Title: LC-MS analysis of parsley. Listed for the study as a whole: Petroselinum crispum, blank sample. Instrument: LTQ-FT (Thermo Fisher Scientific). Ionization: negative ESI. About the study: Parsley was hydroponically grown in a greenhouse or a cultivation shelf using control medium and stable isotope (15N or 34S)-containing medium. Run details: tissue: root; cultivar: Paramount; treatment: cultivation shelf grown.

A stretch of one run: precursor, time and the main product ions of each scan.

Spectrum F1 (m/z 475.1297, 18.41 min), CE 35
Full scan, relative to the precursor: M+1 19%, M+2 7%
MZ: 120.0713; 120.0810; 124.1303; 124.1379; 135.0718; 171.7980; 202.9491; 206.7910; 206.8085; 211.8895; 211.9094; 290.9243; 375.7661; 402.1276
Abundance: 56; 62; 50; 74; 53; 77; 66; 51; 56; 63; 55; 100; 61; 73

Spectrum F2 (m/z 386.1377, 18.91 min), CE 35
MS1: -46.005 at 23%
MZ: 110.0429; 126.1107; 126.1269; 153.0069; 169.8657; 169.8957; 171.1314; 222.7519; 222.8065; 252.7556; 266.1152; 371.2071
Abundance: 49; 46; 38; 46; 55; 44; 46; 58; 52; 39; 100; 39

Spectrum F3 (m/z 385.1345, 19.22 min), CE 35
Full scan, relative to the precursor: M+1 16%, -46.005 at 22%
MZ: 341.1089; 341.1360
Abundance: 100; 4

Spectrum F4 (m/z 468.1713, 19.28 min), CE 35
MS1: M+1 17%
MZ: 115.0734; 125.1650; 125.1687; 128.0457; 144.9341; 151.0712; 172.1987; 181.2059; 184.8445; 193.9147; 288.1232; 288.2461; 313.9341; 328.2790; 328.3290; 328.3632; 339.4005; 340.2662; 436.4513; 436.5136; 449.7262; 450.5099; 450.7875
Abundance: 50; 48; 43; 38; 49; 67; 44; 44; 100; 69; 71; 48; 48; 42; 53; 43; 56; 54; 45; 53; 62; 91; 98

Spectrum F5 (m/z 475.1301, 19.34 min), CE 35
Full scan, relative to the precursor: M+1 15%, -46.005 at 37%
MZ: 124.0465; 133.8703; 169.9946; 170.0120; 208.1786; 241.8884; 249.2799; 264.9053; 287.0410; 287.0971; 319.2698; 319.3347; 319.3552; 327.8217; 349.1236; 353.3268; 353.3583; 400.4599; 417.1375
Abundance: 45; 64; 77; 48; 41; 78; 100; 40; 40; 65; 62; 41; 39; 40; 88; 44; 38; 42; 55

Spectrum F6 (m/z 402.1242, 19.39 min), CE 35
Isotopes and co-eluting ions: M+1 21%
MZ: 115.0679; 115.0824; 158.8628; 163.8266; 168.1096; 168.1425; 172.9754; 173.0331; 191.0154; 191.0652; 225.1429; 225.1617; 225.2137; 236.7720; 236.8045; 271.9723; 272.8268; 290.9343; 301.1836; 301.2068; 311.1486; 311.2837; 335.9244; 365.7298; 365.8202; 375.7369; 378.7630; 379.7526
Abundance: 44; 41; 48; 46; 60; 46; 45; 70; 43; 63; 60; 47; 51; 45; 43; 63; 57; 100; 62; 44; 54; 56; 49; 57; 44; 46; 62; 51

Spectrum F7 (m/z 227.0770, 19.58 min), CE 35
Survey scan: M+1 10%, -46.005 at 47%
MZ: 181.0717
Abundance: 100

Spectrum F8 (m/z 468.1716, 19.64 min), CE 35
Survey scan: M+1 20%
MZ: 116.0889; 140.8513; 140.8535; 143.0198; 143.0345; 143.0417; 147.1152; 179.0175; 179.0495; 179.0676; 183.2316; 202.7637; 202.7884; 297.7275; 319.3882; 341.1091; 358.6725; 416.4577; 425.0003; 425.1984; 425.3781; 449.3401; 449.3843; 449.4832
Abundance: 5; 5; 5; 5; 5; 7; 6; 5; 5; 5; 7; 7; 5; 6; 7; 100; 10; 7; 10; 15; 7; 8; 7; 5

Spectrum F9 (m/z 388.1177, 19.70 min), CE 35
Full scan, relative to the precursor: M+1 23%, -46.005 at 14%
MZ: 96.9338; 103.0298; 127.8748; 128.1694; 129.8460; 137.9729; 140.1850; 147.0502; 151.8293; 198.1088; 210.7678; 261.9438; 261.9626; 305.6786; 325.1373; 328.8010; 341.1097; 342.0575; 342.1124; 342.2112
Abundance: 4; 9; 6; 4; 4; 4; 4; 5; 7; 6; 6; 4; 4; 4; 11; 4; 14; 5; 100; 4

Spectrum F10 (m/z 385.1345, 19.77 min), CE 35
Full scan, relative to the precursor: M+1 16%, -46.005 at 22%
MZ: 339.1298; 340.1339; 341.1099
Abundance: 100; 22; 2

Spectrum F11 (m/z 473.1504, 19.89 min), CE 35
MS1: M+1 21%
MZ: 125.9049; 130.9280; 130.9327; 184.0317; 199.9252; 219.0195; 219.0415; 233.0443; 282.0713; 307.9367; 394.8155; 418.9530; 423.8123; 426.1880; 426.2448; 426.2964; 427.0715; 431.9011; 438.4124; 449.9464
Abundance: 40; 47; 36; 50; 85; 57; 41; 42; 32; 52; 100; 36; 40; 35; 54; 37; 92; 70; 76; 91

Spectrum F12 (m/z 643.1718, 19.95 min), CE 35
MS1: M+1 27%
MZ: 372.2778; 382.7596; 479.1070; 479.7268; 479.8546; 481.1373; 490.0376; 490.1187; 518.8430; 519.2153; 522.2320; 551.4623; 558.9682; 559.4543; 560.3295; 560.7625; 560.9507; 561.2045; 561.4836; 562.0785; 562.3881; 562.9582; 563.8341; 614.1274; 614.1872; 614.7471; 615.7990; 625.1691
Abundance: 33; 23; 48; 20; 48; 50; 22; 21; 30; 100; 22; 23; 27; 45; 58; 30; 20; 81; 24; 99; 22; 59; 24; 23; 25; 93; 50; 57

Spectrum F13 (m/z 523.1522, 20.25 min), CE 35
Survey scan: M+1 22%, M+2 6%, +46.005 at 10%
MZ: 156.8164; 163.8187; 163.8598; 233.1883; 304.8656; 331.8055; 331.9048; 450.4641; 451.6988; 455.7463; 472.2208; 472.3227; 472.3662; 481.1419; 481.9915; 482.0571; 482.1091; 482.2623; 482.3450; 482.4216; 483.0747; 502.2289; 516.3730; 516.5645; 516.9810; 517.3487; 517.4733; 519.2181
Abundance: 34; 38; 56; 53; 33; 32; 34; 39; 42; 32; 38; 31; 51; 94; 48; 32; 63; 35; 40; 57; 78; 47; 31; 46; 65; 38; 42; 100

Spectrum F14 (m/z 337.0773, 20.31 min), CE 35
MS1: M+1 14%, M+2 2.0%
MZ: 81.0772; 95.9744; 95.9849; 113.9201; 113.9253; 113.9278; 115.9901; 116.0060; 116.0086; 122.1625; 127.9374; 137.8367; 139.1315; 153.8257; 155.0255; 163.8241; 163.8496; 233.2816; 264.0764; 264.1047; 290.0030; 308.3275; 308.3531; 327.6511; 327.7945
Abundance: 34; 39; 44; 37; 55; 52; 35; 40; 35; 100; 41; 53; 35; 64; 39; 42; 62; 43; 54; 37; 41; 41; 44; 35; 45

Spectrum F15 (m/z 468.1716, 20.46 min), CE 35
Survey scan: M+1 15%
MZ: 128.0391; 148.0228; 150.0901; 176.7956; 181.0162; 208.9873; 224.2323; 229.9254; 245.9478; 301.8749; 330.3670; 339.1291; 348.3027; 348.3857; 390.4196; 395.8579; 395.9619; 400.2788; 406.2099; 406.3196; 407.3882; 407.4119; 416.8364; 416.9167; 416.9528; 420.4907; 449.9441; 450.0695
Abundance: 32; 21; 23; 28; 20; 29; 24; 29; 28; 25; 29; 100; 30; 24; 20; 23; 22; 23; 24; 21; 32; 34; 27; 30; 23; 23; 28; 23

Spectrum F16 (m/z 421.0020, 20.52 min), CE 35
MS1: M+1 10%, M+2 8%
MZ: 118.9535; 152.8286; 154.0368; 154.0735; 181.9708; 181.9898; 189.8768; 191.0199; 191.0501; 192.0654; 198.7985; 237.8155; 239.1728; 245.2070; 245.2434; 248.9360; 248.9674; 251.2549; 276.1192; 276.1758; 290.3263; 306.9692; 307.0880; 310.9310; 310.9898; 400.1782; 400.3375; 400.4241
Abundance: 9; 5; 5; 5; 4; 6; 4; 100; 6; 4; 5; 7; 4; 5; 4; 5; 5; 9; 7; 4; 9; 5; 8; 7; 9; 5; 14; 5

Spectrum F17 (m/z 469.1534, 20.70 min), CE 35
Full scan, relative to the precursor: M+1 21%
MZ: 211.2055; 325.1463; 339.1297; 340.1332; 341.0194; 341.1089; 365.0859; 385.1351; 422.8015; 423.0915
Abundance: 2; 3; 100; 17; 2; 15; 2; 17; 3; 13

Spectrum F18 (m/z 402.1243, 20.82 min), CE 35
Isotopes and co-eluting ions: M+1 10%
MZ: 105.9345; 111.8442; 111.8626; 116.9170; 123.9516; 139.1156; 139.1259; 140.8740; 142.8299; 146.9695; 161.8936; 176.8717; 176.9104; 207.8408; 207.8766; 224.8814; 225.9497; 236.9738; 243.9124; 243.9453; 251.2555; 281.3282; 307.0800; 307.2015; 325.0893; 325.1654; 366.3325; 392.4808
Abundance: 40; 39; 36; 44; 36; 48; 43; 56; 35; 39; 56; 43; 36; 44; 65; 46; 56; 58; 50; 35; 100; 46; 39; 38; 37; 59; 47; 40

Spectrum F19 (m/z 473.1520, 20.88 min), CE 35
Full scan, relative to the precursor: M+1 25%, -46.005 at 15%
MZ: 123.0866; 133.1729; 133.1774; 134.1202; 134.1400; 169.2135; 170.8869; 175.9761; 179.8141; 179.8299; 193.7760; 194.9172; 194.9365; 201.8069; 201.8444; 281.7372; 303.6944; 312.7661; 356.4038; 371.7483; 373.6867; 382.3249; 382.3554; 383.0905; 383.1197; 387.3596; 448.2620
Abundance: 18; 22; 17; 22; 27; 40; 25; 20; 17; 18; 22; 28; 27; 25; 20; 39; 24; 21; 19; 25; 28; 30; 17; 18; 100; 20; 45

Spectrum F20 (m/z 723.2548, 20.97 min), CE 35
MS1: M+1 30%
MZ: 201.8056; 271.8883; 291.9320; 293.1054; 338.3082; 394.8284; 474.2566; 480.4993; 480.5668; 483.0725; 483.7227; 517.3615; 517.4788; 517.7204; 518.0945; 518.4652; 518.8423; 519.2150; 560.3273; 582.6557; 582.9415; 604.8137; 605.1512; 613.7012; 614.7471; 629.1781; 639.9154; 671.9739
Abundance: 20; 18; 17; 17; 22; 29; 17; 20; 18; 36; 43; 20; 25; 100; 38; 49; 51; 98; 42; 17; 18; 24; 18; 52; 92; 22; 22; 20

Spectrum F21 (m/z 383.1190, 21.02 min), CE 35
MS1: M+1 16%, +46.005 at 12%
MZ: 111.9989; 121.9271; 131.9909; 150.9612; 184.0065; 184.0189; 220.9802; 220.9952; 221.0228; 246.8570; 246.8692; 318.8889; 318.9285; 327.7100; 346.3109; 346.3715; 375.3651; 375.4053
Abundance: 100; 77; 66; 85; 85; 69; 68; 83; 69; 81; 95; 77; 84; 74; 73; 95; 76; 71

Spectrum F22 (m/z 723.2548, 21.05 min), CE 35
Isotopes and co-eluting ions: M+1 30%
MZ: 383.1197; 384.1230; 479.8549; 481.1402; 518.8495; 519.2188; 519.5972; 560.3295; 561.1163; 561.2023; 562.9518; 614.1667; 614.7481; 615.7993; 673.2273
Abundance: 100; 46; 3; 5; 3; 8; 3; 6; 2; 7; 6; 7; 8; 4; 4

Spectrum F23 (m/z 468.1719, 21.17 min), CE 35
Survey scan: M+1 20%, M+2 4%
MZ: 121.8520; 128.8502; 130.0328; 130.0694; 138.8221; 138.8424; 143.0945; 175.9908; 184.1090; 184.1193; 195.9738; 297.1753; 325.1537; 338.4112; 339.0538; 339.1291; 339.3015; 340.1317; 341.1080; 387.9979; 414.7675
Abundance: 3; 3; 3; 2; 2; 3; 3; 2; 2; 2; 3; 3; 5; 2; 2; 100; 3; 19; 9; 2; 2

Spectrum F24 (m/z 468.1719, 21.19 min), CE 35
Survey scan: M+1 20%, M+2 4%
MZ: 339.1291; 340.1323; 341.1081; 341.1348; 383.1189
Abundance: 100; 17; 24; 3; 3

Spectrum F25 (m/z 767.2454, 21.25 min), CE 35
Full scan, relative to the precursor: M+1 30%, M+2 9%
MZ: 247.2453; 268.1778; 320.6760; 325.1523; 354.8351; 383.1190; 404.2164; 418.1577; 422.7019; 480.1775; 480.8251; 481.1317; 489.1180; 516.9791; 517.7224; 518.8417; 519.2164; 552.7725; 562.0789; 563.3934; 577.3646; 610.5765; 613.6931; 614.0469; 614.7455; 620.0379; 673.2354; 677.0291
Abundance: 25; 21; 21; 20; 29; 36; 28; 21; 23; 32; 25; 47; 23; 100; 79; 43; 82; 49; 79; 25; 22; 69; 33; 22; 94; 22; 64; 48

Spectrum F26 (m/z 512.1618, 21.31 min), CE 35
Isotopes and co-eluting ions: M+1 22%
MZ: 150.0396; 150.0479; 203.2190; 219.1806; 219.1926; 254.0048; 254.0385; 285.1726; 331.6538; 334.0235; 383.0946; 397.0049; 398.3527; 437.0081; 437.1603; 482.1042; 492.1356; 498.9174; 502.5189
Abundance: 10; 13; 23; 11; 11; 11; 16; 17; 15; 14; 100; 13; 11; 11; 12; 34; 38; 12; 28

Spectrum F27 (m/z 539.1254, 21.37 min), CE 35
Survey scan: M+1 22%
MZ: 145.1653; 156.1589; 156.1768; 198.9888; 252.9348; 253.8592; 288.0867; 288.1096; 321.0128; 321.1516; 325.1634; 357.0616; 416.3940; 448.6509; 480.4970; 481.8954; 482.1016; 482.2569; 483.0723; 483.7182; 502.7557; 516.7677; 517.5919; 517.7240; 518.8414; 519.2164; 519.7538; 520.3448
Abundance: 15; 13; 13; 48; 18; 14; 13; 13; 13; 14; 34; 29; 16; 13; 26; 18; 25; 16; 48; 19; 15; 16; 18; 86; 28; 100; 14; 32

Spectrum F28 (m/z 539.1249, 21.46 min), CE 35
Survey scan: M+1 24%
MZ: 180.0755; 198.9882; 235.8445; 283.7580; 308.9034; 308.9868; 366.7490; 366.7855; 413.6899; 413.7309; 425.2135; 480.4999; 493.4190; 493.5038; 514.7734; 516.9811; 517.0546; 517.6061; 519.2167; 519.9825; 520.1211; 520.2167; 520.3272; 520.6042; 520.7303
Abundance: 12; 30; 13; 22; 12; 19; 15; 15; 15; 18; 19; 34; 14; 13; 15; 75; 21; 29; 100; 22; 16; 25; 33; 16; 22

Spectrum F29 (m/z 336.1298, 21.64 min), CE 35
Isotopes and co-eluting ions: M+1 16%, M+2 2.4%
MZ: 98.0857; 98.0986; 153.0402; 153.0525; 153.0762; 193.1220; 240.1849; 268.0581; 268.1222; 333.7160; 333.7480
Abundance: 39; 40; 51; 50; 47; 100; 48; 64; 46; 66; 60

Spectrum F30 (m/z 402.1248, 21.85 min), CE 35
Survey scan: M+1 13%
MZ: 112.1162; 117.1353; 117.1450; 118.9986; 119.8569; 139.8714; 139.8763; 147.8122; 157.8056; 163.8620; 207.8092; 207.8222; 223.7558; 236.9938; 237.0269; 274.1882; 274.2640; 274.2968; 327.7292; 399.8098; 399.8943
Abundance: 49; 28; 32; 28; 33; 39; 34; 52; 35; 76; 33; 29; 44; 37; 36; 33; 28; 50; 100; 28; 28
